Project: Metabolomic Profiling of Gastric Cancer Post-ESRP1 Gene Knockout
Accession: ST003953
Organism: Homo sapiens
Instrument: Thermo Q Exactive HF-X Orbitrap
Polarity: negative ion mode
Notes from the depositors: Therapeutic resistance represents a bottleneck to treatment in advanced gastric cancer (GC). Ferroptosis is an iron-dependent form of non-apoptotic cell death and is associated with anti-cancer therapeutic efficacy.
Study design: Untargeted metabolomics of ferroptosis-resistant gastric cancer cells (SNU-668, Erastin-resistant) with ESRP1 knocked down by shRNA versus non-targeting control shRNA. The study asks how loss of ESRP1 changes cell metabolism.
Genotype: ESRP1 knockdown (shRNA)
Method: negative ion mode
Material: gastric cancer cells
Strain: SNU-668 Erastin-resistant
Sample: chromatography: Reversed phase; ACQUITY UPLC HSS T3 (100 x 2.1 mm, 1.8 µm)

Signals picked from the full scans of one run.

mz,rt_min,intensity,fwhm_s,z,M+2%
119.9065,6.92,3.3e5,11,-,-
400.1469,6.92,2.9e5,13,-,-
720.4962,6.93,1.9e6,3,1,13
158.9812,6.93,6.2e5,18,-,-
734.5335,6.93,5.0e5,3,-,-
778.4553,6.94,3.9e5,2,-,-
198.0320,6.94,3.7e5,4,-,-
498.2265,6.94,3.2e5,7,-,-
136.9203,6.94,2.8e5,27,-,-
187.9775,6.94,4.9e5,12,-,-
98.9480,6.94,3.0e5,23,-,-
117.9180,6.95,2.6e6,55,-,-
133.9226,6.95,2.1e6,36,-,-
146.9819,6.95,2.9e5,15,-,-
244.9528,6.95,2.8e5,13,-,-
302.8351,6.96,3.3e5,5,-,-
132.8943,6.96,2.9e5,33,-,-
134.8963,6.97,1.1e6,33,-,-
764.5229,6.97,9.6e5,3,1,-
158.9667,6.97,6.7e5,18,-,-
119.9707,6.97,6.6e5,24,-,-
738.5065,6.97,4.4e5,4,-,-
115.9136,6.97,4.2e5,8,-,-
299.8137,6.97,3.6e5,11,-,-
171.8307,6.97,3.5e5,21,-,-
82.9780,6.97,3.2e5,33,-,-
146.9331,6.98,1.5e6,18,-,-
146.9966,6.98,1.3e6,19,-,-
804.4711,6.98,4.3e5,3,-,-
772.5264,6.98,4.0e5,2,-,-
819.5152,6.98,3.7e5,13,-,-
746.5122,6.98,2.6e6,3,1,-
131.9146,6.98,8.1e5,35,-,-
115.9148,6.98,4.9e5,2,-,-
517.6163,6.99,3.2e5,15,-,-
115.9433,7.00,1.1e6,34,-,-
158.9670,7.01,6.7e5,13,-,-
94.9406,7.01,3.4e5,31,-,-
330.7532,7.01,2.9e5,9,-,-
134.8877,7.01,2.8e5,9,-,-
505.6368,7.02,3.6e5,12,-,-
99.0189,7.02,3.3e5,6,-,-
136.8621,7.02,1.1e6,40,-,-
130.9280,7.02,9.4e5,34,-,-
134.8986,7.02,3.3e5,28,-,-
135.9015,7.02,3.1e5,9,-,-
100.9519,7.03,2.9e5,11,-,-
115.9150,7.04,4.1e5,4,-,-
232.9077,7.04,3.2e5,25,-,-
173.9254,7.04,3.1e5,24,-,-
132.8668,7.05,3.2e6,11,-,-
714.5072,7.05,1.1e6,5,1,-
158.9827,7.05,7.0e5,4,-,-
688.4907,7.06,6.7e5,5,1,-
248.9215,7.06,5.1e5,8,-,-
740.5227,7.06,3.6e5,4,-,-
539.7064,7.06,3.1e5,13,-,-
142.9280,7.06,4.6e5,29,-,-
359.0746,7.06,2.9e5,9,-,-
137.8909,7.08,2.3e6,18,-,-
169.8627,7.08,2.0e6,17,-,-
748.5280,7.08,1.4e6,5,1,21
115.8961,7.08,1.1e6,19,-,-
150.8887,7.08,5.3e5,8,-,-
201.8584,7.08,4.0e5,13,-,-
780.4688,7.09,4.1e5,5,-,-
722.5122,7.10,2.7e6,4,1,12
200.8583,7.10,1.6e6,11,-,-
258.9006,7.10,1.5e6,5,-,-
169.8332,7.10,7.0e5,25,-,-
386.7146,7.10,3.5e5,6,-,-
134.8997,7.10,3.3e5,9,-,-
161.9128,7.10,2.6e6,36,-,-
132.8669,7.10,2.5e6,12,-,-
259.9007,7.10,4.0e5,8,-,-
132.8992,7.11,3.2e6,32,-,-
167.8359,7.11,5.6e5,9,-,-
289.9020,7.11,5.0e5,14,-,-
807.4887,7.11,3.4e5,4,-,-
793.5341,7.11,3.3e5,3,-,-
206.9211,7.12,7.3e5,31,-,-
452.7322,7.12,4.6e5,13,-,-
340.7358,7.13,5.6e5,27,-,-
456.7264,7.13,4.4e5,14,-,-
396.0916,7.13,2.9e5,8,-,-
115.9245,7.14,4.6e5,16,-,-
219.8322,7.14,3.1e5,17,-,-
599.4989,7.14,7.6e5,3,1,-
378.7998,7.14,5.2e5,22,-,-
277.8744,7.14,4.4e5,14,-,-
140.8715,7.14,3.2e5,14,-,-
572.4806,7.15,1.1e6,3,1,35
514.6847,7.15,4.3e5,12,-,-
257.8185,7.15,3.5e5,17,-,-
145.9227,7.16,9.2e5,30,-,-
278.8568,7.16,7.3e5,29,-,-
280.8540,7.16,6.0e5,14,-,-
181.8887,7.16,3.5e5,11,-,-
301.9114,7.16,3.1e5,16,-,-
386.7148,7.16,2.9e5,5,-,-
179.9019,7.17,2.0e6,34,-,-
106.0400,7.17,5.1e5,2,-,-
226.9625,7.17,3.5e5,20,-,-
479.7511,7.17,3.1e5,12,-,-
704.5349,7.17,3.0e5,4,-,-
357.7724,7.17,3.0e5,4,-,-
204.9240,7.18,2.0e6,33,-,-
303.8513,7.18,4.5e5,30,-,-
228.9025,7.18,3.8e5,12,-,-
481.7479,7.18,3.4e5,21,-,-
262.8831,7.18,9.7e5,30,-,-
305.8758,7.18,4.4e5,11,-,-
423.7897,7.18,4.4e5,13,-,-
365.8312,7.18,4.1e5,25,-,-
349.8573,7.18,3.5e5,23,-,-
438.7552,7.18,3.3e5,25,-,-
405.8186,7.18,3.2e5,7,-,-
147.9621,7.19,1.2e6,33,-,-
454.7294,7.19,9.6e5,10,-,-
367.7549,7.19,7.4e5,15,-,-
470.7030,7.19,7.0e5,10,-,-
340.8094,7.19,6.2e5,11,-,-
398.7678,7.19,5.6e5,21,-,-
158.9669,7.19,5.3e5,3,-,-
413.7337,7.19,4.4e5,10,-,-
181.8991,7.19,4.2e5,13,-,-
115.9147,7.19,4.0e5,2,-,-
213.8888,7.19,3.3e5,9,-,-
313.8802,7.19,3.0e5,6,-,-
230.8995,7.19,2.9e5,13,-,-
103.0390,7.19,2.9e5,4,-,-
181.8368,7.20,3.2e6,52,-,-
243.9528,7.20,2.7e6,32,-,-
322.8386,7.20,1.3e6,22,-,-
231.9432,7.20,9.6e5,12,-,-
145.9488,7.20,8.8e5,31,-,-
394.7737,7.20,7.7e5,20,-,-
218.8737,7.20,6.6e5,10,-,-
264.8801,7.20,6.0e5,32,-,-
411.7365,7.20,5.3e5,15,-,-
347.8602,7.20,5.2e5,20,-,-
170.9435,7.20,4.9e5,21,-,-
489.6630,7.20,4.5e5,11,-,-
135.9015,7.20,3.6e5,8,-,-
633.5334,7.20,3.6e5,7,-,-
439.7635,7.20,3.5e5,19,-,-
407.8158,7.20,3.5e5,11,-,-
299.8137,7.20,3.3e5,9,-,-
497.7222,7.20,3.2e5,9,-,-
672.4958,7.20,3.0e5,3,-,-
293.8228,7.21,2.1e6,31,-,-
235.8639,7.21,1.5e6,35,-,-
320.8415,7.21,1.4e6,13,-,-
154.8799,7.21,1.3e6,13,-,-
278.8295,7.21,7.0e5,12,-,-
355.7752,7.21,5.7e5,12,-,-
530.6583,7.21,5.5e5,12,-,-
766.5399,7.21,5.1e5,3,-,-
185.8649,7.21,4.1e5,9,-,-
304.8323,7.21,3.5e5,11,-,-
125.8723,7.21,3.2e5,11,-,-
244.8766,7.21,3.2e5,9,-,-
570.6465,7.21,2.9e5,5,-,-
177.9049,7.22,2.9e6,35,-,-
338.8124,7.22,1.6e6,26,-,-
160.9146,7.22,8.5e5,11,-,-
646.5756,7.22,3.6e5,11,-,-
444.6733,7.22,3.2e5,8,-,-
547.6213,7.22,3.0e5,9,-,-
363.8069,7.22,3.0e5,8,-,-
221.8884,7.22,1.8e6,12,-,-
336.8155,7.22,1.5e6,29,-,-
237.8609,7.22,1.4e6,33,-,-
297.8167,7.22,1.3e6,31,-,-
179.8917,7.22,9.0e5,10,-,-
245.8931,7.22,6.7e5,12,-,-
272.7949,7.22,6.5e5,19,-,-
162.9121,7.22,5.1e5,30,-,-
164.8967,7.22,5.1e5,6,-,-
247.8900,7.22,4.6e5,9,-,-
321.8227,7.22,4.5e5,11,-,-
586.6199,7.22,4.4e5,8,-,-
352.7620,7.22,3.2e5,12,-,-
179.9458,7.22,3.2e5,37,-,-
189.8572,7.23,3.1e6,11,-,-
268.8009,7.23,3.0e6,30,-,-
295.8196,7.23,2.9e6,28,-,-
266.8038,7.23,1.8e6,13,-,-
353.7784,7.23,1.1e6,12,-,-
288.7690,7.23,9.6e5,8,-,-
344.7302,7.23,8.5e5,11,-,-
92.9103,7.23,7.4e5,19,-,-
351.7810,7.23,7.2e5,22,-,-
380.7969,7.23,7.0e5,19,-,-
158.9779,7.23,6.8e5,4,-,-
305.8484,7.23,6.3e5,8,-,-
485.6687,7.23,5.8e5,13,-,-
328.7563,7.23,5.5e5,12,-,-
234.8476,7.23,4.9e5,16,-,-
173.9254,7.23,4.9e5,8,-,-
